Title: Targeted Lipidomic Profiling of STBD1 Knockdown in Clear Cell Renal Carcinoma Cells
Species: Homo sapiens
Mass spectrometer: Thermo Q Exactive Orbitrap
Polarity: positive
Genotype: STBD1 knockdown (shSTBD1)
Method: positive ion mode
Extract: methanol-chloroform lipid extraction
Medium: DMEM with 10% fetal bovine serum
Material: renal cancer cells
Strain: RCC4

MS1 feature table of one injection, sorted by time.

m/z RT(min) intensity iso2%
537.5245 16.77 1.0e6 -
839.7466 16.77 7.4e5 -
860.8069 16.77 6.9e5 23
563.5402 16.77 6.8e5 -
675.6779 16.80 4.1e6 -
369.3515 16.83 6.7e7 4
935.8040 16.85 1.4e6 18
878.8171 16.88 9.7e7 20
852.8014 16.88 5.8e7 18
904.8326 16.88 5.2e7 23
883.7721 16.88 1.1e7 19
930.8483 16.88 8.7e6 30
579.5348 16.88 6.7e6 9
909.7877 16.88 6.6e6 18
857.7565 16.88 6.5e6 20
605.5503 16.88 3.8e6 9
577.5190 16.88 3.3e6 -
551.5033 16.88 3.1e6 6
962.9105 16.88 2.1e6 19
817.9210 16.88 1.9e6 -
948.8944 16.88 1.6e6 25
936.8937 16.88 1.6e6 -
920.8632 16.88 1.3e6 -
922.8781 16.88 1.3e6 20
603.5344 16.88 9.9e5 -
938.8534 16.88 8.5e5 35
899.7459 16.88 8.1e5 17
988.9268 16.88 7.6e5 30
974.9108 16.88 7.5e5 -
934.8805 16.88 7.4e5 -
338.3417 16.88 7.1e5 -
908.8581 16.88 6.9e5 -
956.8641 16.90 1.4e6 31
912.8374 16.90 1.0e6 -
982.8797 16.96 8.7e5 -
892.8329 16.98 4.6e6 21
862.8226 16.98 4.1e6 23
918.8485 16.98 3.0e6 -
867.7776 16.98 1.8e6 18
589.5557 16.98 1.6e6 -
897.7881 16.98 9.7e5 26
944.8638 16.98 6.9e5 -
537.5244 17.01 8.7e6 -
836.8070 17.01 8.2e6 20
563.5401 17.01 6.3e6 15
810.7914 17.01 4.7e6 16
841.7622 17.01 4.3e6 16
815.7465 17.01 3.0e6 -
866.8171 17.01 2.5e6 18
819.7803 17.01 1.1e6 -
932.8643 17.09 1.2e7 25
958.8798 17.09 4.0e6 31
937.8194 17.09 2.6e6 20
963.8357 17.09 7.1e5 -
880.8331 17.12 3.7e7 19
906.8486 17.12 2.7e7 22
885.7879 17.12 5.7e6 21
911.8036 17.12 4.3e6 21
579.5349 17.12 3.0e6 9
607.5662 17.12 1.6e6 -
964.9262 17.12 1.2e6 -
605.5508 17.12 1.2e6 -
940.8694 17.12 1.1e6 21
984.8953 17.12 1.1e6 33
950.9093 17.12 9.6e5 -
922.8779 17.12 8.9e5 -
850.8226 17.12 8.7e5 -
990.9416 17.12 7.9e5 27
369.3515 17.15 6.0e6 4
920.8641 17.20 1.3e6 -
946.8799 17.20 1.0e6 -
864.8385 17.23 1.0e7 21
565.5558 17.23 9.4e6 9
591.5714 17.23 6.6e6 9
869.7935 17.23 4.0e6 21
537.5244 17.23 1.7e6 -
890.8541 17.23 1.6e6 37
847.8119 17.23 1.2e6 -
577.5194 17.23 8.3e5 -
894.8481 17.23 8.0e5 23
563.5403 17.23 7.4e5 -
838.8228 17.25 5.7e6 18
843.7779 17.25 3.0e6 -
821.7962 17.25 9.7e5 -
986.9114 17.28 3.4e6 30
991.8668 17.28 6.6e5 -
934.8803 17.31 9.2e6 23
960.8959 17.31 8.0e6 27
939.8353 17.31 1.7e6 -
965.8510 17.31 1.4e6 25
908.8647 17.33 5.9e6 21
913.8199 17.33 1.2e6 -
974.9118 17.39 1.0e6 26
619.6027 17.42 1.0e6 10
948.8959 17.42 8.2e5 24
866.8539 17.44 3.0e6 -
593.5869 17.44 2.8e6 -
892.8697 17.44 1.8e6 24
565.5557 17.44 1.6e6 9
871.8091 17.44 1.5e6 -
897.8247 17.44 8.0e5 -
1014.9425 17.47 2.2e6 34
962.9117 17.50 7.9e6 23
988.9271 17.50 6.2e6 29
967.8667 17.50 1.3e6 22
993.8822 17.50 1.1e6 23
936.8961 17.52 3.8e6 23
941.8512 17.52 6.7e5 -
976.9277 17.60 7.0e5 24
369.3517 17.63 1.5e6 -
920.9016 17.63 7.4e5 25
889.9433 17.63 6.8e5 -
1016.9590 17.66 2.0e6 29
990.9434 17.68 4.4e6 26
964.9278 17.71 3.7e6 24
1018.9747 17.84 1.3e6 29
369.3518 17.87 1.9e6 -
992.9589 17.87 1.7e6 -
369.3519 18.06 1.8e6 -
352.1084 20.33 1.0e6 -
453.2291 20.35 2.2e6 -
439.2135 20.35 1.3e6 1
789.8036 20.51 1.1e7 17
395.4053 20.51 5.1e6 -
736.7769 20.51 2.2e6 -
863.8767 20.51 1.7e6 18
432.4421 20.51 1.6e6 -
811.7854 20.51 1.4e6 16
226.9514 20.51 9.5e5 -
430.9142 20.54 6.5e5 5
